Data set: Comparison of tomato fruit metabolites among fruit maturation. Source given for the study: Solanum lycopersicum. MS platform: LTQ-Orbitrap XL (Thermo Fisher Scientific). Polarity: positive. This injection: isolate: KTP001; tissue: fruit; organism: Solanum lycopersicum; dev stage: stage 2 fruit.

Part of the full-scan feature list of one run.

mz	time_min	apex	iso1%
900.495	23.09	1.2e5	49
733.217	23.09	5.4e4	23
701.279	23.09	4.4e4	45
717.244	23.09	3.1e4	-
327.054	23.11	5.8e4	-
724.355	23.11	4.3e4	-
821.288	23.11	4.3e4	-
578.374	23.14	3.8e4	-
327.060	23.16	5.0e4	-
578.300	23.16	3.2e4	-
634.395	23.19	5.6e4	33
196.091	23.19	4.0e4	-
693.277	23.22	6.9e4	30
578.147	23.25	6.6e4	-
578.212	23.25	3.6e4	-
314.139	23.28	1.5e5	19
896.464	23.28	6.9e4	72
659.271	23.28	6.7e4	34
618.292	23.28	3.9e4	-
526.293	23.31	1.9e5	63
416.352	23.31	1.2e5	-
1034.553	23.31	1.2e5	58
1052.564	23.31	4.0e4	-
596.415	23.31	3.3e4	-
578.341	23.35	3.3e4	-
330.191	23.35	3.1e4	-
235.175	23.38	4.0e4	-
199.187	23.38	3.9e4	-
578.385	23.38	3.4e4	-
318.227	23.47	4.2e4	-
483.129	23.47	4.0e4	-
107.070	23.47	3.7e4	-
578.515	23.47	3.4e4	-
923.282	23.50	9.5e4	45
578.485	23.50	5.0e4	-
187.126	23.50	4.8e4	-
578.471	23.50	4.8e4	-
262.165	23.50	4.0e4	-
327.055	23.53	6.8e4	-
325.113	23.60	2.3e5	9
457.155	23.60	2.1e5	19
569.312	23.60	8.2e4	78
1110.570	23.60	7.1e4	56
578.439	23.60	5.2e4	-
578.427	23.60	3.8e4	-
487.166	23.60	3.7e4	-
624.265	23.63	4.6e4	-
420.259	23.63	3.8e4	-
115.039	23.63	3.6e4	-
578.548	23.66	4.3e4	-
199.191	23.69	6.5e4	-
327.050	23.69	5.8e4	-
147.031	23.69	4.9e4	-
130.008	23.69	3.4e4	-
1046.553	23.72	8.3e4	42
590.405	23.72	6.9e4	-
578.462	23.72	3.7e4	-
638.281	23.75	1.4e5	45
199.194	23.78	6.8e4	-
304.158	23.81	3.7e4	-
388.175	23.84	1.1e5	25
151.035	23.84	3.3e4	-
125.986	23.87	9.5e4	-
327.032	23.87	5.6e4	-
235.185	23.91	7.8e4	-
199.192	23.94	6.7e4	-
605.293	24.00	7.5e4	-
167.013	24.00	7.1e4	-
344.149	24.03	1.1e5	19
466.265	24.06	5.4e4	-
578.510	24.09	4.1e4	-
436.342	24.12	6.5e4	-
235.176	24.12	5.3e4	-
327.025	24.12	4.5e4	-
235.175	24.12	4.1e4	-
578.389	24.12	3.3e4	-
578.368	24.16	3.9e4	-
592.385	24.16	3.7e4	-
334.222	24.19	5.6e4	-
289.071	24.22	9.6e4	-
302.196	24.22	4.5e4	-
121.122	24.22	4.4e4	-
122.096	24.25	1.6e5	-
578.610	24.25	4.1e4	-
578.481	24.28	4.0e4	-
327.051	24.31	3.9e4	-
578.431	24.34	3.4e4	-
151.097	24.40	4.1e4	-
195.123	24.40	4.0e4	-
330.228	24.40	3.4e4	-
952.512	24.43	6.0e4	49
327.038	24.43	5.6e4	-
578.492	24.43	4.3e4	-
327.044	24.47	5.8e4	-
578.321	24.47	4.0e4	-
659.271	24.50	2.2e5	34
677.282	24.50	3.5e4	-
578.377	24.53	3.8e4	-
327.053	24.62	5.1e4	-
364.233	24.65	4.7e4	-
346.222	24.68	6.4e4	18
638.281	24.71	4.9e4	40
327.057	24.75	4.1e4	-
576.389	24.78	4.8e4	-
634.395	24.81	2.4e5	42
1090.543	24.81	1.4e5	52
554.288	24.81	8.3e4	55
472.342	24.81	6.2e4	17
938.532	24.84	5.8e4	34
295.102	24.87	1.9e5	-
457.155	24.87	8.3e4	-
588.265	24.87	6.6e4	-
199.187	24.87	6.1e4	-
327.050	24.87	5.7e4	-
827.261	24.87	5.1e4	-
316.212	24.87	3.4e4	-
652.405	24.90	1.4e5	37
490.353	24.90	6.8e4	27
199.190	24.90	6.4e4	-
563.294	24.90	5.3e4	52
578.448	24.93	3.2e4	-
235.175	24.97	4.4e4	-
199.185	24.97	3.2e4	-
578.440	25.00	3.4e4	-
205.143	25.09	7.2e4	-
257.081	25.09	6.2e4	-
132.004	25.09	6.1e4	-
1122.569	25.09	3.2e4	-
570.302	25.09	3.2e4	-
636.411	25.12	1.4e5	-
327.042	25.15	5.1e4	-
327.055	25.18	5.3e4	-
539.301	25.20	2.4e5	50
114.727	25.20	6.4e4	-
435.746	25.20	6.1e4	-
527.764	25.20	3.3e4	68
327.044	25.25	6.9e4	-
271.154	25.28	4.5e4	-
748.302	25.31	1.4e5	36
199.188	25.31	7.3e4	-
235.175	25.31	5.9e4	-
607.320	25.31	4.0e4	76
381.035	25.34	1.2e5	-
818.413	25.34	7.2e4	81
115.075	25.34	6.7e4	-
811.919	25.34	5.3e4	-
1102.699	25.34	4.3e4	-
578.481	25.34	3.7e4	-
130.050	25.37	2.5e5	-
362.217	25.37	6.1e4	-
327.036	25.37	5.9e4	-
334.186	25.37	5.8e4	-
179.107	25.37	5.0e4	-
288.181	25.37	4.8e4	-
235.186	25.37	4.6e4	-
241.143	25.37	4.3e4	-
578.559	25.37	3.9e4	-
185.117	25.37	3.8e4	-
834.407	25.37	3.3e4	-
137.096	25.40	5.8e4	-
290.160	25.40	4.6e4	-
578.536	25.40	3.7e4	-
578.548	25.40	3.3e4	-
1096.553	25.43	1.1e5	63
199.190	25.43	7.3e4	-
575.358	25.43	3.1e4	-
899.464	25.45	7.7e4	41
1064.537	25.45	5.1e4	-
636.428	25.45	4.4e4	-
900.495	25.45	3.8e4	-
190.054	25.45	3.8e4	-
190.045	25.45	3.3e4	-
413.305	25.45	3.3e4	-
259.081	25.48	1.5e5	14
546.783	25.48	9.9e4	36
578.262	25.48	4.3e4	-
578.219	25.48	3.6e4	-
190.040	25.48	3.4e4	-
271.081	25.48	3.3e4	-
133.050	25.48	3.3e4	-
578.178	25.48	3.3e4	-
121.396	25.50	1.7e5	-
465.756	25.50	1.6e5	46
399.735	25.50	1.2e5	-
241.071	25.50	1.2e5	-
798.464	25.50	1.1e5	46
115.039	25.50	1.0e5	-
930.506	25.50	8.9e4	56
121.507	25.50	8.2e4	-
289.092	25.50	4.5e4	-
573.742	25.50	4.4e4	-
578.130	25.50	3.7e4	-
377.507	25.50	3.5e4	-
724.281	25.50	3.5e4	-
125.096	25.50	3.3e4	-
487.166	25.52	1.7e5	20
557.774	25.52	9.3e4	49
384.730	25.52	9.1e4	32
936.516	25.52	7.2e4	51
568.304	25.52	6.7e4	63
619.208	25.52	6.1e4	35
480.762	25.52	5.3e4	-
588.759	25.52	4.7e4	69
318.709	25.52	4.1e4	-
404.264	25.52	4.0e4	-
418.243	25.52	3.8e4	-
406.243	25.52	3.4e4	-
360.238	25.52	3.4e4	-
555.314	25.55	8.9e4	41
607.265	25.55	8.3e4	-
578.389	25.55	4.6e4	-
327.016	25.57	7.3e4	-
578.228	25.57	4.9e4	-
578.242	25.57	4.0e4	-
392.264	25.57	3.3e4	-
1083.558	25.63	8.1e4	50
597.400	25.63	5.8e4	-
759.453	25.63	4.1e4	-
283.154	25.63	3.3e4	-
577.374	25.66	1.6e5	-
327.029	25.66	6.6e4	-
560.248	25.66	3.6e4	-
118.171	25.66	3.4e4	-
327.034	25.69	5.9e4	-
273.170	25.69	3.7e4	-
578.187	25.69	3.2e4	-
578.311	25.73	4.0e4	-
236.178	25.73	3.3e4	-
374.254	25.76	3.9e4	-
289.165	25.76	3.5e4	-
122.096	25.79	1.9e5	11
525.269	25.79	1.2e5	34
212.164	25.79	4.9e4	-
350.217	25.79	4.7e4	-
195.138	25.79	4.0e4	-
560.307	25.82	8.7e4	-
230.175	25.82	7.0e4	-
578.154	25.85	3.3e4	-
100.279	25.85	3.3e4	-
415.321	25.89	1.9e5	18
577.373	25.89	1.1e5	-
1081.543	25.89	3.6e4	-
819.415	25.89	3.5e4	-
901.479	25.92	1.9e5	50
327.032	25.92	1.3e5	-
544.740	25.92	8.9e4	63
578.314	25.92	6.4e4	-
578.300	25.92	6.4e4	-
578.321	25.92	6.3e4	-
578.264	25.92	6.2e4	-
578.240	25.92	5.6e4	-
774.464	25.92	4.3e4	-
650.390	25.92	4.1e4	-
121.101	25.92	3.6e4	-
199.201	25.92	3.4e4	-
115.174	25.94	1.8e5	-
199.198	25.94	8.0e4	-
578.287	25.94	6.6e4	-
578.332	25.94	6.4e4	-
578.305	25.94	6.3e4	-
421.134	25.94	4.9e4	-
198.399	25.94	3.8e4	-
118.086	25.94	3.5e4	-
260.149	25.94	3.5e4	-
457.026	25.94	3.4e4	-
380.042	25.94	3.2e4	-
528.771	25.96	2.4e5	88
289.706	25.96	2.3e5	35
539.301	25.96	1.9e5	52
811.418	25.96	1.5e5	-
1035.056	25.96	1.5e5	-
289.092	25.96	1.4e5	-
559.756	25.96	1.2e5	69
561.315	25.96	6.6e4	-
190.044	25.96	6.5e4	-
258.639	25.96	6.3e4	-
287.149	25.96	3.9e4	-
363.830	25.96	3.7e4	-
710.447	25.98	1.6e5	48
133.049	25.98	1.3e5	-
358.171	25.98	1.2e5	61
144.601	25.98	1.1e5	-
271.081	25.98	1.0e5	-
190.053	25.98	8.2e4	-
223.060	25.98	8.0e4	-
578.195	25.98	7.0e4	-
818.914	25.98	6.8e4	-
536.758	25.98	5.8e4	-
578.147	25.98	5.8e4	116
1100.079	25.98	5.8e4	-
239.164	25.98	5.1e4	-
539.762	25.98	5.0e4	-
190.019	25.98	4.4e4	-
190.100	25.98	4.2e4	-
327.026	26.00	1.6e5	-
199.193	26.00	1.4e5	-
1059.056	26.00	1.4e5	137
1035.591	26.00	1.1e5	-
190.046	26.00	8.5e4	-
199.191	26.00	8.2e4	-
190.063	26.00	8.1e4	-
190.057	26.00	8.1e4	-
190.068	26.00	7.9e4	-
190.059	26.00	7.8e4	-
190.075	26.00	7.6e4	-
190.071	26.00	7.1e4	-
190.083	26.00	6.9e4	-
190.041	26.00	6.8e4	-
190.086	26.00	6.5e4	-
578.654	26.00	6.5e4	-
190.034	26.00	6.3e4	-
190.023	26.00	6.2e4	-
277.092	26.00	6.0e4	-
190.037	26.00	5.9e4	-
190.026	26.00	5.8e4	-
190.029	26.00	5.5e4	-
190.090	26.00	5.3e4	-
190.094	26.00	5.0e4	-
190.097	26.00	4.9e4	-
190.015	26.00	4.3e4	-
190.108	26.00	4.0e4	-
199.114	26.00	3.6e4	-
578.756	26.00	3.5e4	-
199.277	26.00	3.4e4	-
335.769	26.00	3.2e4	-
560.237	26.03	1.8e5	56
578.360	26.03	1.3e5	21
1050.050	26.03	1.2e5	112
199.195	26.03	1.1e5	-
190.049	26.03	8.5e4	-
1103.093	26.03	7.3e4	-
190.078	26.03	6.7e4	-
472.246	26.03	6.0e4	-
578.601	26.03	5.1e4	-
457.013	26.03	4.7e4	-
257.138	26.03	4.5e4	-
271.190	26.03	3.4e4	-
578.614	26.05	1.0e5	-
578.489	26.05	9.0e4	-
113.060	26.05	6.6e4	-
198.402	26.05	5.8e4	-
555.260	26.05	5.1e4	-
569.242	26.05	4.7e4	-
309.988	26.05	4.2e4	-
793.605	26.05	4.1e4	-
658.112	26.05	4.0e4	-
190.102	26.05	3.2e4	-
190.011	26.05	3.2e4	-
327.044	26.07	1.1e5	-
1066.586	26.07	9.9e4	-
578.641	26.07	9.5e4	-
545.257	26.07	7.8e4	-
578.530	26.07	5.6e4	-
985.022	26.07	5.0e4	89
336.202	26.07	4.7e4	-
307.991	26.07	3.9e4	-
199.205	26.07	3.6e4	-
199.212	26.07	3.6e4	-
269.175	26.07	3.3e4	-
313.992	26.07	3.2e4	-
575.756	26.07	3.2e4	-
118.618	26.10	1.7e5	-
541.791	26.10	7.3e4	60
993.035	26.10	6.8e4	124
266.388	26.10	6.4e4	-
1101.696	26.10	5.9e4	-
190.064	26.10	4.8e4	-
658.103	26.10	3.9e4	-
266.639	26.10	3.9e4	-
290.160	26.10	3.6e4	-
1082.574	26.12	2.4e5	52
561.256	26.12	2.3e5	53
636.411	26.12	2.2e5	42
1103.594	26.12	2.0e5	21
900.495	26.12	1.6e5	61
311.001	26.12	1.3e5	-
1092.071	26.12	1.1e5	99
122.343	26.12	8.7e4	-
984.522	26.12	8.6e4	52
578.539	26.12	8.6e4	-
119.341	26.12	8.5e4	-
1118.723	26.12	8.4e4	62
1083.066	26.12	7.0e4	176
334.186	26.12	6.0e4	-
119.452	26.12	5.0e4	-
680.034	26.12	4.4e4	-
198.406	26.12	4.0e4	-
474.358	26.12	3.5e4	-
122.399	26.14	1.9e5	-
1065.594	26.14	1.2e5	-
199.198	26.14	1.2e5	-
1065.496	26.14	9.5e4	-
382.029	26.14	7.3e4	-
285.170	26.14	6.1e4	-
245.138	26.14	5.6e4	-
322.186	26.14	5.1e4	-
576.390	26.14	5.1e4	-
207.159	26.14	5.0e4	-
301.165	26.14	4.3e4	-
190.078	26.14	4.3e4	-
